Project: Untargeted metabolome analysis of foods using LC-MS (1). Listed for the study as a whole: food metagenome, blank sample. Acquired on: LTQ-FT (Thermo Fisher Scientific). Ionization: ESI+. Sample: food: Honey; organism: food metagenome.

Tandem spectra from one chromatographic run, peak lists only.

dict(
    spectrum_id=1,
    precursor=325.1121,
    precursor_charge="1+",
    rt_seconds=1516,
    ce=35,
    ms2=[(290.025,100),(269.148,35),(308.098,32),(271.903,29),(259.891,24),(268.244,14),(163.906,9),(270.315,8),(254.154,8),(144.936,7),(162.825,7),(127.076,5),(145.923,5),(317.086,4)]
)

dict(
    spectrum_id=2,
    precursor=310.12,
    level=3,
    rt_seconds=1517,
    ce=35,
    ms2=[(292.080,100),(264.118,24),(166.040,18),(282.103,14),(178.038,6),(120.059,5)]
)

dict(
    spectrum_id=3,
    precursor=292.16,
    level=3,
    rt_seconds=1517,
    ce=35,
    ms2=[(192.117,100),(246.195,39),(274.218,38),(228.132,38),(264.068,37),(244.115,29),(120.095,16),(146.022,10),(165.984,9),(232.247,7),(126.937,5),(216.327,3)]
)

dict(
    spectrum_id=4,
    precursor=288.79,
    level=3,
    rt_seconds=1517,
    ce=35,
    ms2=[(271.047,100),(253.107,75),(243.264,65),(241.318,57),(235.203,48),(252.221,47),(192.912,39),(126.619,38),(210.919,32),(217.124,28),(144.681,20),(189.358,19)]
)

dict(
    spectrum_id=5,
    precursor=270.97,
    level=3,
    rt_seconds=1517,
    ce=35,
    ms2=[(241.224,100),(253.147,94),(192.935,94),(223.043,64),(235.088,47),(205.134,40),(179.117,31),(207.195,28),(144.911,24),(135.184,21),(151.090,20),(212.897,19),(225.203,17),(181.202,15)]
)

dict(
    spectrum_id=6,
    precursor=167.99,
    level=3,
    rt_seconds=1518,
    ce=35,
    ms2=[(110.000,100),(149.998,91),(126.030,69),(137.913,29),(126.990,13),(122.020,12),(139.954,7),(107.994,7),(125.338,6)]
)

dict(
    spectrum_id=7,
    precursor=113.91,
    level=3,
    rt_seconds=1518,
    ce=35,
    ms2=[(95.966,100)]
)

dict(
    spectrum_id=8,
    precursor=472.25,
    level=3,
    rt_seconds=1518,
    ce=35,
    ms2=[(310.135,100),(454.273,81),(406.270,44),(292.143,24),(436.173,19),(311.184,5),(418.294,4),(444.284,4),(294.022,4)]
)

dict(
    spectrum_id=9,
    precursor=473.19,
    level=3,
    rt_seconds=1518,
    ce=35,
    ms2=[(311.147,100),(455.198,65),(310.167,49),(407.291,33),(293.238,22),(437.111,10),(292.184,6),(427.426,5),(244.948,5),(419.260,4)]
)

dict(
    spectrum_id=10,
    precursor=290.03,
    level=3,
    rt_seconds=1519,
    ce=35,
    ms2=[(271.986,100),(109.931,28),(163.200,22),(229.836,20),(194.208,20),(117.981,14),(253.975,12),(243.920,8),(112.231,8),(225.918,8)]
)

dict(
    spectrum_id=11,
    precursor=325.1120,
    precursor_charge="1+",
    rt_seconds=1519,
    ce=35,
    ms2=[(288.880,100),(271.072,23),(258.724,16),(307.065,16),(268.132,11),(162.914,11),(269.160,10),(288.168,10),(253.125,8),(144.894,7),(127.000,4),(247.047,3)]
)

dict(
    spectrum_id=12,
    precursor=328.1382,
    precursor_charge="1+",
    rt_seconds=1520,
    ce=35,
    ms2=[(310.159,100),(292.209,5)]
)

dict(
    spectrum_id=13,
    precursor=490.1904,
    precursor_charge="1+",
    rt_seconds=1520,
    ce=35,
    ms2=[(472.231,100),(310.252,10),(454.217,6)]
)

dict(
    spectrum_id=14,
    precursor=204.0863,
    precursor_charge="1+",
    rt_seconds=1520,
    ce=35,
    ms2=[(167.932,100),(113.975,54),(185.979,41),(125.999,25),(138.025,24),(156.002,20),(95.941,15),(143.966,11),(150.021,6),(161.987,4),(96.988,3),(145.017,3)]
)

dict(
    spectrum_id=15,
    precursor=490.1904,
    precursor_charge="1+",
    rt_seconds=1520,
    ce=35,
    ms2=[(473.211,100),(472.258,17),(455.281,7),(311.216,6),(310.127,4)]
)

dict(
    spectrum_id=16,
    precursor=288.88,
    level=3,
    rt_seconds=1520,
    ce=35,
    ms2=[(271.040,100),(188.937,29),(260.927,19),(253.005,16),(200.974,11),(94.991,11),(137.088,9),(160.708,7)]
)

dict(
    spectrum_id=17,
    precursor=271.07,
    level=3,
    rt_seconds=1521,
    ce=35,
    ms2=[(235.046,100),(253.090,57),(241.153,45),(127.050,45),(177.260,26),(193.074,25),(223.155,24),(144.919,24),(158.719,17),(224.727,12),(211.033,11),(164.987,10),(201.161,9),(197.080,8)]
)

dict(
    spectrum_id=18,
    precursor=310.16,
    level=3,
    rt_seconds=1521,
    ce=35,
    ms2=[(292.121,100),(264.115,22),(166.107,17),(282.134,15),(120.014,5),(178.008,5)]
)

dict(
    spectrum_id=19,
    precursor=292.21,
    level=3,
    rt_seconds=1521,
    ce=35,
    ms2=[(192.092,100),(246.106,59),(274.172,45),(228.068,23),(120.074,22),(166.100,19),(264.020,13),(244.195,11),(271.081,9),(165.333,6),(146.409,6),(220.320,4)]
)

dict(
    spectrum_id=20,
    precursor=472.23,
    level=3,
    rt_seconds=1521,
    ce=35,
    ms2=[(310.152,100),(454.265,47),(292.156,26),(406.296,18),(436.274,9),(426.316,3),(244.161,3),(166.066,3)]
)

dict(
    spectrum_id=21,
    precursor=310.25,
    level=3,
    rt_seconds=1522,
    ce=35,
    ms2=[(292.127,100),(282.134,32),(166.056,17),(264.187,15)]
)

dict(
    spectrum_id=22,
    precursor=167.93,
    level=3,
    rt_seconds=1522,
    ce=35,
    ms2=[(109.868,100),(149.972,98),(125.906,79),(137.960,31),(126.961,16),(121.957,8),(140.075,5),(82.994,3)]
)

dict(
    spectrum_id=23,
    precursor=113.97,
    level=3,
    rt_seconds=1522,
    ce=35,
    ms2=[(95.958,100)]
)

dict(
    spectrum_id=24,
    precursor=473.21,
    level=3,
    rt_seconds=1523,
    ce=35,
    ms2=[(311.201,100),(455.300,48),(310.184,39),(293.257,22),(407.359,20),(437.251,11),(292.149,9),(445.011,3),(245.057,3)]
)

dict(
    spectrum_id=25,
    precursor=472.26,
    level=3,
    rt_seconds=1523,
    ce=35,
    ms2=[(310.129,100),(454.191,90),(406.206,52),(292.155,37),(436.280,20),(282.191,4),(418.443,4),(244.132,3)]
)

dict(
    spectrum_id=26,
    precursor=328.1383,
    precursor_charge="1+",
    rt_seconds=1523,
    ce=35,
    ms2=[(310.136,100)]
)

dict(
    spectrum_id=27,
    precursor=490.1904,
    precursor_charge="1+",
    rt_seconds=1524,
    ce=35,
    ms2=[(472.190,100),(310.128,8),(454.308,7),(166.118,3)]
)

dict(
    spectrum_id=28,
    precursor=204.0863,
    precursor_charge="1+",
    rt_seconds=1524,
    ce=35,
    ms2=[(167.998,100),(113.927,61),(186.011,42),(137.989,30),(125.969,29),(156.053,25),(95.978,17),(143.938,13),(150.027,10),(127.017,4),(145.057,4)]
)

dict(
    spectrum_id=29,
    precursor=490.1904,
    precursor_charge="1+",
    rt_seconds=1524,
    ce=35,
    ms2=[(473.312,100),(472.278,41),(455.288,7),(311.236,5),(310.171,4)]
)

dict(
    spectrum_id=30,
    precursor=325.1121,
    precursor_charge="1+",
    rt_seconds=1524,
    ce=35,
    ms2=[(289.962,100),(269.254,48),(308.151,46),(272.043,23),(268.149,15),(270.325,13),(254.076,10),(289.212,6),(163.842,5),(260.191,4),(280.247,4),(317.020,4),(291.123,4),(217.208,3)]
)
